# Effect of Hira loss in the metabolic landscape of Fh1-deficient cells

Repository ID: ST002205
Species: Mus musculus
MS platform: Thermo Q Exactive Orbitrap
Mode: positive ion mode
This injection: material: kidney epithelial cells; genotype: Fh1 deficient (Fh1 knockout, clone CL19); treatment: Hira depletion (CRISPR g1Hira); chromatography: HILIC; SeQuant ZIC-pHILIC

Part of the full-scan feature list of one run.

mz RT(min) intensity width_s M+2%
104.070 12.95 5.2e6 6 -
238.038 12.97 1.1e7 8 5
101.071 13.01 1.5e7 27 -
104.070 13.01 9.0e6 6 -
112.087 13.01 7.5e6 22 -
95.060 13.01 5.1e6 66 -
79.021 13.01 4.7e6 22 -
83.060 13.07 6.5e6 43 -
90.091 13.07 2.8e6 95 -
143.081 13.07 2.6e6 134 -
137.071 13.09 2.2e8 13 -
138.074 13.09 1.6e7 13 -
101.071 13.14 8.1e6 49 -
369.249 13.18 2.5e6 12 -
83.060 13.24 4.5e6 7 -
357.249 13.28 3.0e6 13 -
79.021 13.28 2.6e6 12 -
189.160 13.36 1.0e7 12 -
83.060 13.38 3.8e6 8 -
104.071 13.40 5.5e6 34 -
112.087 13.44 4.6e6 9 -
147.076 13.46 3.7e6 34 -
258.110 13.46 3.5e6 5 -
124.087 13.46 3.3e6 19 -
83.060 13.49 3.9e6 35 -
255.097 13.53 3.4e6 15 -
112.087 13.55 4.6e6 8 -
79.021 13.59 2.8e6 33 -
112.087 13.65 4.5e6 8 -
124.087 13.73 3.0e6 8 -
161.128 13.85 3.9e6 12 -
124.087 13.85 2.9e6 12 -
112.087 13.86 5.1e6 19 -
424.101 13.90 9.3e6 8 4
124.087 14.06 2.9e6 5 -
112.087 14.08 8.4e6 5 -
101.071 14.10 1.2e7 23 -
104.071 14.10 1.0e7 34 -
83.060 14.10 4.7e6 56 -
79.021 14.10 3.9e6 29 -
88.076 14.10 3.1e6 33 -
216.632 14.10 2.9e6 12 -
246.181 14.16 1.5e7 13 -
112.087 14.35 5.1e6 6 -
95.060 14.39 3.4e6 27 -
104.071 14.55 5.9e6 9 -
104.071 14.64 7.3e6 12 -
79.021 14.64 3.6e6 18 -
358.200 14.68 8.1e6 11 3
130.086 14.68 7.0e6 13 -
423.182 14.68 4.4e6 58 8
147.113 14.70 2.0e7 13 2
79.021 14.82 2.8e6 11 -
101.071 14.88 6.4e6 13 -
124.087 14.92 2.7e6 8 -
104.071 14.94 6.5e6 14 -
79.021 14.94 3.1e6 8 -
386.206 15.01 8.0e6 12 4
175.119 15.05 1.2e8 14 -
79.021 15.05 3.0e6 4 -
124.087 15.05 2.8e6 19 -
101.071 15.11 7.7e6 25 -
112.087 15.11 6.0e6 5 -
83.060 15.11 4.0e6 23 -
104.071 15.17 6.6e6 14 -
112.087 15.31 6.4e6 9 -
95.060 15.31 4.0e6 29 -
79.021 15.31 3.4e6 22 -
101.071 15.37 6.0e6 11 -
112.087 15.37 5.5e6 4 -
112.087 15.42 5.3e6 6 -
124.087 15.46 2.5e6 9 -
79.021 15.48 3.5e6 5 -
199.169 15.48 3.1e6 320 -
104.071 15.50 8.5e6 20 -
83.060 15.50 3.9e6 20 -
88.076 15.50 2.6e6 35 -
112.087 15.60 8.2e6 11 -
95.060 15.60 4.8e6 42 -
79.021 15.62 3.9e6 9 -
112.087 15.68 5.8e6 14 -
79.021 15.83 3.1e6 6 -
101.071 15.85 5.6e6 9 -
112.087 15.87 5.9e6 7 -
101.071 15.97 5.4e6 14 -
83.060 15.97 2.8e6 14 -
79.021 16.03 2.8e6 18 -
101.071 16.17 4.9e6 5 -
83.060 16.17 2.5e6 5 -
112.087 16.24 7.7e6 29 -
101.071 16.24 7.2e6 14 -
95.060 16.24 4.6e6 16 -
79.021 16.24 4.3e6 14 -
83.060 16.24 3.6e6 16 -
88.076 16.24 2.4e6 19 -
327.008 16.40 1.8e7 342 -
329.005 16.40 1.7e7 328 31
304.248 16.40 5.1e6 279 -
445.164 16.40 2.8e6 20 9
250.051 16.48 5.5e6 20 9
